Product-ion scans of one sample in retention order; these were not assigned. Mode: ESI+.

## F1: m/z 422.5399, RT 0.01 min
98.9746 10
112.9917 11
131.0010 65
135.0008 11
149.0125 100
167.0232 51
377.0214 9
393.9759 11
413.9760 9
415.9772 10

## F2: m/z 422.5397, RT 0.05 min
112.9901 8
131.0011 65
149.0125 100
167.0238 55
205.0380 9
223.0483 8
331.9539 8
393.9698 8

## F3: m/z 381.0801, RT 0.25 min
156.0373 5
192.0465 3
200.0449 16
201.0524 11
202.0599 3
203.0529 100
204.0573 5
205.0667 4
219.0251 3
381.0789 21

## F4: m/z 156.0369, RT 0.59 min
72.9351 7
81.0297 7
97.0278 100
98.9740 13
112.9895 8
113.0280 17
127.0400 8
131.0007 7
137.0227 20
149.0136 12

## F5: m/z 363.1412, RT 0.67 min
86.0338 16
127.0398 10
183.1009 14
185.0455 22
200.0403 10
203.0533 52
260.1040 31
278.1128 32
304.0935 100
305.0967 20

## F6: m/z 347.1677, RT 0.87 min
132.0431 24
151.0606 16
185.1155 57
194.0690 23
259.1184 37
284.1163 29
302.1248 59
327.1228 31
345.1309 87
347.1693 100

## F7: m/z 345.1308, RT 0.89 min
132.0434 19
185.1140 34
194.0664 9
232.1088 9
259.1169 17
284.1140 27
302.1236 35
303.1305 10
327.1208 26
345.1316 100

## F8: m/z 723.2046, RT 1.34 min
139.0390 100
283.0623 36
287.0556 30
291.0820 12
299.0548 15
301.0721 72
302.0734 12
421.0926 20
439.1032 20
591.1512 12

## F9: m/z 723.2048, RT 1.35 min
139.0386 100
283.0598 29
287.0555 28
291.0875 15
299.0577 10
301.0710 59
302.0735 17
421.0952 19
439.1077 23
591.1474 23

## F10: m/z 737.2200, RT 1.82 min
139.0396 16
153.0550 70
163.0394 29
287.0913 12
291.0884 13
297.0778 15
301.0706 12
315.0879 100
316.0901 20
644.0118 18

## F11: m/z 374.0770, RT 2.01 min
117.0327 6
135.0435 17
145.0289 13
163.0393 100
164.0423 11
177.0559 3
203.0248 2
255.0191 3
267.0411 2
273.0290 7

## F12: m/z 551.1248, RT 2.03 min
135.0452 5
145.0278 5
163.0393 100
164.0434 11
249.0282 4
273.0294 6
393.0520 4
405.0720 4
411.0603 13
429.0709 10

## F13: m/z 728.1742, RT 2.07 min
163.0390 79
164.0426 7
355.1035 11
374.0781 8
375.1264 5
377.0853 100
378.0882 13
429.0706 3
551.1229 3
585.1116 4

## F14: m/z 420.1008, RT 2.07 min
135.0433 13
145.0280 6
163.0394 100
164.0421 11
213.0077 4
231.0202 4
255.0190 4
273.0299 13
369.0525 4
411.0619 10

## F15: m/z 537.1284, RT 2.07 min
147.0456 10
163.0395 100
164.0398 10
237.0298 6
273.0296 10
377.0910 7
393.0572 7
411.0646 13
413.0699 5
429.0687 11

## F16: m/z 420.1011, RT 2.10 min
117.0344 4
135.0444 10
145.0280 10
163.0392 100
164.0442 8
213.0075 5
231.0203 5
255.0191 4
273.0296 15
411.0591 6

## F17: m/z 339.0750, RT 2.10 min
135.0437 27
145.0285 11
161.0149 7
163.0392 100
201.0076 9
215.0240 9
219.0170 15
237.0288 20
255.0196 16
273.0307 31

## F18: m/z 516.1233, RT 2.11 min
135.0437 8
145.0293 6
163.0392 100
164.0415 11
231.0196 6
273.0287 11
341.0547 4
393.0514 6
411.0621 15
429.0726 14

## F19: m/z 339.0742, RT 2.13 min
135.0444 25
145.0301 15
163.0389 100
164.0429 9
203.0227 9
219.0161 11
237.0304 21
249.0276 9
255.0193 19
273.0290 35

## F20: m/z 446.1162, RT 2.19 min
85.0277 26
97.0267 15
127.0384 27
145.0497 42
201.0077 13
215.0245 14
219.0186 31
237.0294 49
323.0448 30
341.0557 100

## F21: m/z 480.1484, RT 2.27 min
135.0787 6
163.0373 9
347.0947 18
480.1508 100

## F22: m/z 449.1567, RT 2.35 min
123.0442 12
147.0452 10
153.0557 5
165.0550 100
166.0588 11
195.0662 3
207.0664 8
299.0925 3
317.1026 67
318.1035 9

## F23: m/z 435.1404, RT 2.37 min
123.0432 19
139.0384 16
147.0450 10
151.0386 100
165.0545 9
181.0472 7
207.0648 10
285.0768 12
303.0864 98
304.0883 11

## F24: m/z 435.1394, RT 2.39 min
123.0435 19
139.0380 10
147.0453 11
151.0379 100
152.0432 11
165.0542 11
193.0506 9
207.0639 15
303.0865 96
304.0909 13

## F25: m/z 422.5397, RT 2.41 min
131.0014 100
149.0125 88
165.0552 31
167.0237 39
197.1135 20
317.1051 22

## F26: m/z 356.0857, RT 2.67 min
117.0324 11
139.0384 94
145.0284 55
147.0431 16
149.0597 11
163.0359 16
177.0545 100
178.0585 19
227.0241 11
307.1066 13

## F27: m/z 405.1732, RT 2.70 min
119.0483 12
123.0432 9
139.0410 13
147.0438 100
148.0480 10
151.0381 12
235.0256 7
257.0343 13
303.0845 13
405.1731 64

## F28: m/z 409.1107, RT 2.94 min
91.0537 10
92.0559 4
131.0011 6
149.0109 4
193.0880 5
213.0433 4
233.0795 21
267.0576 4
275.0885 6
409.1127 100

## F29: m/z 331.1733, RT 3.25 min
81.0658 8
84.0801 11
101.0214 10
123.1182 22
145.0497 29
158.9936 11
202.1094 36
203.1125 13
240.1001 9
331.1739 100

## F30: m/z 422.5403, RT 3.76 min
131.0041 56
139.0395 17
149.0119 100
150.0177 17
167.0208 21
202.1120 19
213.1608 17
393.9739 15

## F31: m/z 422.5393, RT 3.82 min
123.0432 35
131.0014 71
147.0435 20
149.0139 100
167.0221 60
177.0541 51
202.1058 29

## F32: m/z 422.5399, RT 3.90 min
98.9735 17
123.0404 21
123.1153 16
131.0025 59
143.0952 17
149.0133 100
167.0241 37
202.1099 24

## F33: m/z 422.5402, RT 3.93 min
131.0003 100
149.0113 67
164.9858 30
167.0238 56
202.1126 23
413.9734 16

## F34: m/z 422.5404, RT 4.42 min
98.9729 14
131.0010 88
149.0130 100
167.0213 40
413.9771 15

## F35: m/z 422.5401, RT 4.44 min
131.0014 59
149.0119 100
167.0230 37
413.9706 11

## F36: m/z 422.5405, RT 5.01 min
112.9918 16
131.0031 59
149.0120 100
167.0225 45

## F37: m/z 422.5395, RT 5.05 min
131.0002 85
149.0122 100
167.0218 41
185.0341 15
223.0496 31
279.0322 13
309.9435 14
393.9734 19

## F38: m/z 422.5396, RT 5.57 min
131.0005 100
149.0126 76
167.0218 37
331.9539 21

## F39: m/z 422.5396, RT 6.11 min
119.0007 23
131.0017 99
149.0128 100
167.0217 28

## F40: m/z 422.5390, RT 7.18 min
116.9849 28
131.0015 100
149.0121 97
165.0049 29
167.0226 57
223.0452 31

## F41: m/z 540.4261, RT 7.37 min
102.0911 12
123.1185 22
124.1180 5
283.2652 28
284.2680 10
300.2921 5
340.3221 100
341.3257 31
366.3396 6
540.4307 25

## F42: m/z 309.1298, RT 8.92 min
88.0755 100
218.8679 41

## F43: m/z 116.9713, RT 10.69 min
99.5119 86
108.5172 93
116.9710 100

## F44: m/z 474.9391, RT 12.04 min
90.9760 10
132.9865 20
135.0027 100
158.9628 16
184.9802 21
203.0537 15
226.9522 15
270.9788 7
365.1052 27
473.3426 11

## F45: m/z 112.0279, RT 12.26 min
59.9297 83
72.9368 100
90.9466 89
93.0193 68
98.0068 71
99.9493 60
100.9477 49
101.9473 90
103.9428 50
106.0145 81

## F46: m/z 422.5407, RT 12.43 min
98.9761 23
112.9905 21
131.0010 100
149.0122 83
167.0214 58
226.8927 21
251.9032 12
292.9415 15
297.9905 11
373.9665 12

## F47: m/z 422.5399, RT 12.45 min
98.9757 9
131.0016 70
149.0124 100
167.0232 48
244.9144 9
247.9051 16
252.9094 9
254.8946 9
373.9662 9
393.9761 10

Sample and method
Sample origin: Malus domestica
Instrument: maXis
Material: apple cider
Extract: ethanol-water (9:1)
Strain: Granny
Method: maXis Impact HD, C18, positive
